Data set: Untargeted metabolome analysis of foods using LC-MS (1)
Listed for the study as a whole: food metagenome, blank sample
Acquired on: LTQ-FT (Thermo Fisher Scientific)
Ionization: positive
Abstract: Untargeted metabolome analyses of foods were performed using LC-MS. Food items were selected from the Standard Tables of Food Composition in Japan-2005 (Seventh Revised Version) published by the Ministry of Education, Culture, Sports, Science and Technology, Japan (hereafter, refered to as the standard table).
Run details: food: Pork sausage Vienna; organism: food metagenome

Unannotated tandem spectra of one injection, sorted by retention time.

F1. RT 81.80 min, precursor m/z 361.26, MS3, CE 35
130.808; 1000 / 145.177; 373 / 147.100; 391 / 149.124; 278 / 157.204; 588 / 161.136; 482 / 162.876; 458 / 169.121; 354 / 173.046; 655 / 177.249; 586 / 187.228; 388 / 188.923; 296 / 191.249; 300 / 199.283; 626 / 201.321; 268 / 203.227; 324 / 213.012; 612 / 217.167; 444 / 241.274; 427 / 249.286; 327 / 269.321; 999 / 287.381; 365

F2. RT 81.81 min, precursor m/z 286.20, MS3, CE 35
173.236; 56 / 201.014; 1000 / 201.624; 47

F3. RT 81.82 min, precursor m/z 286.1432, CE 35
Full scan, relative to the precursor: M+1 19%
201.008; 1000

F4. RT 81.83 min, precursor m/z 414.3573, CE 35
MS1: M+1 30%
253.049; 276 / 355.255; 1000 / 368.051; 47 / 397.309; 48

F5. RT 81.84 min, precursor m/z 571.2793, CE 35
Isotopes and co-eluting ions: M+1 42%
232.269; 56 / 262.112; 150 / 283.320; 571 / 286.111; 619 / 287.153; 1000 / 294.337; 113 / 296.123; 76 / 391.391; 180 / 399.115; 64 / 425.241; 75 / 433.962; 76 / 452.202; 81 / 486.485; 68 / 488.409; 56 / 510.380; 63 / 512.560; 56 / 530.757; 98 / 536.142; 94 / 553.163; 75 / 554.433; 260 / 555.285; 281 / 556.442; 82

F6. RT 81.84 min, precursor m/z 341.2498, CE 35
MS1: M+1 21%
247.163; 58 / 323.265; 1000

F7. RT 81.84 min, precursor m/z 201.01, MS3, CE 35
115.011; 139 / 142.932; 616 / 159.090; 240 / 170.980; 1000 / 173.061; 591

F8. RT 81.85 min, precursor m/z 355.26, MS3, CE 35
179.155; 43 / 245.022; 64 / 253.070; 1000 / 271.508; 42 / 336.733; 149

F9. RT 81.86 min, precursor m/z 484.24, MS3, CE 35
155.132; 57 / 173.181; 83 / 203.386; 55 / 205.285; 43 / 221.974; 96 / 257.411; 151 / 269.235; 393 / 287.183; 1000 / 287.787; 75 / 303.116; 74 / 308.168; 57 / 320.170; 140 / 327.725; 161 / 330.224; 119 / 359.487; 71 / 372.668; 90 / 413.955; 89 / 441.334; 614 / 455.529; 115 / 470.466; 125

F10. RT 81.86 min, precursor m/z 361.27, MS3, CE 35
120.946; 190 / 130.995; 301 / 157.116; 204 / 163.230; 220 / 169.202; 215 / 171.072; 454 / 175.088; 450 / 185.096; 1000 / 196.980; 172 / 200.415; 317 / 201.210; 526 / 203.173; 516 / 211.387; 203 / 223.425; 296 / 237.294; 246 / 269.029; 467 / 271.288; 136 / 301.285; 130

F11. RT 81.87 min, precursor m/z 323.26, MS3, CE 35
135.137; 149 / 154.950; 96 / 156.888; 130 / 163.358; 44 / 169.120; 222 / 173.190; 151 / 183.116; 422 / 185.052; 53 / 197.141; 59 / 209.120; 72 / 211.112; 41 / 217.090; 83 / 219.228; 64 / 245.311; 215 / 247.294; 525 / 267.194; 42 / 268.383; 67 / 279.286; 41 / 285.459; 115 / 287.173; 274 / 305.226; 1000

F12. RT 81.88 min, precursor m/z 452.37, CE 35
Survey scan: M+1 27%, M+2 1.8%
146.856; 376 / 149.035; 790 / 161.185; 586 / 165.102; 239 / 175.176; 619 / 180.937; 227 / 189.108; 606 / 199.216; 232 / 207.239; 611 / 221.141; 242 / 223.075; 331 / 227.057; 238 / 255.100; 257 / 268.967; 775 / 273.313; 1000 / 290.853; 778 / 294.913; 349 / 309.262; 417 / 337.221; 634 / 392.246; 611 / 413.385; 220 / 452.374; 252

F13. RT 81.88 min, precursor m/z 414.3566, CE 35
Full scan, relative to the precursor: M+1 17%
253.099; 328 / 355.253; 1000 / 396.415; 79

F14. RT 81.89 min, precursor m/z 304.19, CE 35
135.049; 114 / 182.190; 125 / 187.112; 92 / 200.968; 40 / 213.188; 203 / 231.040; 1000 / 262.705; 79 / 286.238; 43

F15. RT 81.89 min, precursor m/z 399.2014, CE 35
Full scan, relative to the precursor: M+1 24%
286.243; 1000 / 353.060; 47 / 380.674; 64 / 381.331; 120

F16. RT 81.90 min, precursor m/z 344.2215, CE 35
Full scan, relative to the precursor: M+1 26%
231.205; 1000 / 325.289; 195 / 326.272; 189

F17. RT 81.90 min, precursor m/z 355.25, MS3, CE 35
151.118; 107 / 153.192; 200 / 182.918; 50 / 210.593; 230 / 225.087; 59 / 253.147; 1000 / 323.400; 67

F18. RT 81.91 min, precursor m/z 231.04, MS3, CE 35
187.119; 93 / 201.113; 65 / 203.183; 69 / 213.003; 1000

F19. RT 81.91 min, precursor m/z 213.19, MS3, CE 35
134.895; 48 / 154.915; 303 / 183.038; 1000 / 185.010; 105

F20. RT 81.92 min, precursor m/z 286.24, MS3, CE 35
170.795; 56 / 201.048; 1000 / 241.191; 51

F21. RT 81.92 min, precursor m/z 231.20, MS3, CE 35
137.030; 84 / 163.073; 584 / 170.990; 77 / 189.106; 266 / 199.102; 1000

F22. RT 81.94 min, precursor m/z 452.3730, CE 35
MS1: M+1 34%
138.886; 239 / 147.074; 227 / 161.150; 474 / 175.033; 857 / 189.000; 594 / 193.176; 383 / 203.193; 269 / 207.152; 463 / 217.126; 633 / 231.209; 261 / 235.083; 260 / 241.120; 327 / 255.079; 291 / 269.151; 244 / 273.223; 1000 / 295.242; 313 / 297.271; 365 / 309.190; 302 / 393.420; 324 / 408.478; 261 / 434.179; 921 / 435.422; 401

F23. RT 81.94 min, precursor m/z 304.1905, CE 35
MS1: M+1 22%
134.975; 95 / 182.160; 49 / 212.961; 207 / 231.128; 1000

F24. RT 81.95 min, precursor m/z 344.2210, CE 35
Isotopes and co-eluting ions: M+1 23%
231.201; 1000 / 326.279; 258 / 327.383; 58

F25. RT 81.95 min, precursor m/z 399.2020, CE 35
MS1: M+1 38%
286.215; 1000 / 311.167; 49 / 381.225; 217

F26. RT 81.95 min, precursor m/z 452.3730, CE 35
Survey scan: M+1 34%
134.996; 213 / 156.974; 365 / 161.127; 252 / 163.042; 255 / 175.096; 249 / 189.135; 202 / 193.111; 242 / 195.159; 274 / 207.244; 205 / 208.982; 153 / 217.044; 259 / 231.095; 158 / 241.160; 213 / 255.085; 223 / 273.317; 1000 / 292.172; 154 / 297.151; 225 / 323.396; 153 / 363.830; 676 / 408.710; 420 / 409.481; 249 / 435.190; 276

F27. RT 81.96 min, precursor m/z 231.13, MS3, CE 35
183.138; 41 / 187.088; 83 / 201.048; 54 / 203.104; 82 / 213.058; 1000

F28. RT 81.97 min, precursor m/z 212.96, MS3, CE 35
135.069; 140 / 154.880; 147 / 183.072; 1000 / 185.211; 125 / 204.667; 72

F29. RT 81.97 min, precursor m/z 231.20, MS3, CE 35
136.961; 86 / 163.036; 850 / 175.152; 58 / 189.141; 192 / 199.102; 1000

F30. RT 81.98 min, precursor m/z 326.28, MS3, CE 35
99.843; 61 / 186.085; 60 / 208.798; 96 / 220.595; 144 / 241.034; 94 / 247.344; 182 / 248.193; 172 / 250.438; 41 / 280.023; 82 / 290.328; 83 / 308.430; 1000

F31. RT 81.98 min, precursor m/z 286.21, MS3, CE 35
134.885; 75 / 200.992; 1000 / 218.131; 53

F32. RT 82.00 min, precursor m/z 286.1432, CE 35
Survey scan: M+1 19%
201.024; 1000 / 202.050; 588

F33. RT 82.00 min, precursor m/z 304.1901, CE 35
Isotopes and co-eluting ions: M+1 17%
134.954; 126 / 182.085; 86 / 186.996; 88 / 213.157; 217 / 231.019; 1000

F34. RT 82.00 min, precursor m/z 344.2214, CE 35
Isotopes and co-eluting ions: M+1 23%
231.161; 1000 / 326.195; 202

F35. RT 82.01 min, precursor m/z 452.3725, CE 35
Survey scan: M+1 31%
147.177; 788 / 156.973; 653 / 161.072; 578 / 175.186; 953 / 189.206; 732 / 206.854; 403 / 241.138; 930 / 249.283; 667 / 267.238; 448 / 283.150; 580 / 295.327; 567 / 297.125; 439 / 309.089; 369 / 339.147; 669 / 350.851; 608 / 394.312; 682 / 406.480; 782 / 408.478; 912 / 416.311; 413 / 434.320; 1000 / 435.164; 774 / 444.119; 744

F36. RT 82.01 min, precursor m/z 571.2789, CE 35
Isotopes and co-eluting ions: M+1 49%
200.930; 170 / 215.236; 351 / 280.168; 111 / 283.190; 896 / 286.174; 760 / 287.254; 1000 / 288.156; 172 / 329.963; 515 / 342.083; 141 / 359.137; 186 / 375.846; 140 / 419.226; 166 / 441.210; 111 / 480.703; 104 / 485.400; 96 / 486.195; 104 / 526.282; 157 / 532.290; 201 / 534.865; 214 / 535.967; 128 / 553.437; 299 / 554.417; 542

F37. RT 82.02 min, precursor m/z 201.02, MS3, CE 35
115.036; 91 / 142.981; 806 / 159.035; 221 / 171.008; 1000 / 172.999; 676

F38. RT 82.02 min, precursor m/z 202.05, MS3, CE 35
114.986; 70 / 116.049; 124 / 142.955; 76 / 143.956; 498 / 159.994; 108 / 171.043; 98 / 172.054; 1000 / 173.253; 49 / 173.898; 505

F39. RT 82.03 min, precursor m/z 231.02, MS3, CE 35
183.142; 48 / 187.117; 84 / 203.129; 52 / 213.065; 1000

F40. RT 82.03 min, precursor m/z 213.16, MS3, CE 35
155.033; 297 / 183.019; 1000 / 184.946; 88

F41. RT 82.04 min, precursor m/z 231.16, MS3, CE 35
137.003; 106 / 163.009; 692 / 171.268; 65 / 175.092; 96 / 189.127; 92 / 199.158; 1000

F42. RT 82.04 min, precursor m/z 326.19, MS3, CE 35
107.227; 64 / 114.087; 77 / 116.919; 155 / 125.271; 59 / 170.048; 71 / 180.007; 66 / 187.274; 78 / 200.222; 180 / 211.924; 64 / 226.221; 54 / 230.153; 98 / 232.977; 44 / 248.321; 299 / 249.815; 72 / 266.270; 53 / 298.134; 135 / 308.413; 1000

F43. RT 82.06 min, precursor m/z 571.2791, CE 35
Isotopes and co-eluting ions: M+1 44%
201.000; 99 / 286.213; 1000 / 401.342; 52 / 485.225; 65 / 486.366; 62 / 500.128; 55 / 552.864; 121 / 553.495; 117

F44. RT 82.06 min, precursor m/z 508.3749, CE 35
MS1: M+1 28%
180.976; 235 / 184.019; 74 / 240.162; 397 / 476.292; 1000 / 490.280; 118

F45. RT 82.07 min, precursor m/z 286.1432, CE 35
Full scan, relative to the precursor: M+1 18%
201.055; 1000 / 202.018; 705

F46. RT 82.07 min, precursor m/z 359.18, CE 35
213.213; 111 / 231.154; 77 / 249.077; 1000 / 341.334; 99

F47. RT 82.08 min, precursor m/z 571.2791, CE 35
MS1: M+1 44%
215.251; 104 / 272.306; 244 / 286.109; 1000 / 287.172; 886 / 290.109; 85 / 371.048; 123 / 382.672; 158 / 404.328; 72 / 434.268; 140 / 482.143; 98 / 486.330; 311 / 487.471; 100 / 491.122; 76 / 501.711; 86 / 526.156; 118 / 536.646; 97 / 537.315; 114 / 549.363; 83 / 553.560; 97 / 554.310; 129 / 555.470; 88 / 562.445; 143

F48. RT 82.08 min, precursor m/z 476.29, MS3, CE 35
253.215; 131 / 271.188; 94 / 278.961; 192 / 283.348; 68 / 284.337; 51 / 370.115; 51 / 390.443; 72 / 404.362; 57 / 416.344; 40 / 430.430; 251 / 432.262; 79 / 434.172; 46 / 444.761; 222 / 447.849; 130 / 448.477; 64 / 458.275; 1000

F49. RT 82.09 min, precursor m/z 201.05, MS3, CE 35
114.939; 244 / 142.963; 582 / 158.977; 168 / 170.965; 1000 / 172.970; 704

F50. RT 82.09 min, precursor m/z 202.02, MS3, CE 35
115.991; 114 / 142.961; 43 / 144.026; 423 / 160.048; 88 / 170.996; 100 / 172.062; 1000 / 173.434; 173 / 174.188; 435

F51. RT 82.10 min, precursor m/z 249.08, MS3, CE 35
122.990; 249 / 149.048; 389 / 161.025; 48 / 163.097; 683 / 175.009; 91 / 189.145; 96 / 203.109; 51 / 213.106; 432 / 231.125; 1000

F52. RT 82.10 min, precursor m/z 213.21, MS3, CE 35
106.980; 488 / 131.186; 276 / 133.066; 369 / 145.010; 929 / 146.733; 506 / 156.979; 1000 / 159.136; 209 / 171.143; 383 / 185.147; 963 / 192.990; 70

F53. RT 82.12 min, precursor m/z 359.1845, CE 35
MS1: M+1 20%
162.943; 46 / 213.204; 120 / 231.104; 91 / 249.142; 1000 / 341.386; 76

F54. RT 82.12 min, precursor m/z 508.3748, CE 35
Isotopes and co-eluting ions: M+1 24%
180.982; 184 / 183.962; 85 / 240.172; 324 / 476.337; 1000 / 477.272; 40 / 490.303; 192

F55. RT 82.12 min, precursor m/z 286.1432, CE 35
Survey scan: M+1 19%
201.038; 1000 / 202.039; 629

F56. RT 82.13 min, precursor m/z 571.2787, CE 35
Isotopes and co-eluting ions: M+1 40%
200.994; 96 / 272.316; 180 / 286.136; 1000 / 298.231; 59 / 485.539; 41 / 486.197; 45 / 553.392; 50

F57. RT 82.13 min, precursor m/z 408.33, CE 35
225.116; 1000 / 226.204; 320 / 238.191; 488 / 239.175; 101 / 252.286; 146 / 253.135; 79 / 266.218; 50 / 320.074; 54 / 322.861; 44 / 379.983; 42 / 390.462; 75

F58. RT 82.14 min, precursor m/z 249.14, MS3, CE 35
122.989; 200 / 148.980; 548 / 163.076; 571 / 174.979; 99 / 189.224; 78 / 213.183; 437 / 231.080; 1000

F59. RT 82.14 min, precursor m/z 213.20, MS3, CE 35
104.964; 97 / 133.061; 273 / 134.202; 66 / 135.308; 52 / 144.959; 343 / 146.933; 183 / 156.961; 480 / 171.069; 412 / 185.151; 1000

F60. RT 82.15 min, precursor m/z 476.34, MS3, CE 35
235.197; 95 / 253.416; 45 / 267.304; 91 / 271.132; 66 / 295.290; 84 / 327.300; 63 / 330.564; 58 / 386.563; 132 / 388.355; 117 / 396.464; 61 / 404.570; 61 / 412.401; 120 / 428.401; 56 / 430.253; 231 / 434.269; 159 / 440.610; 162 / 448.206; 83 / 458.202; 1000
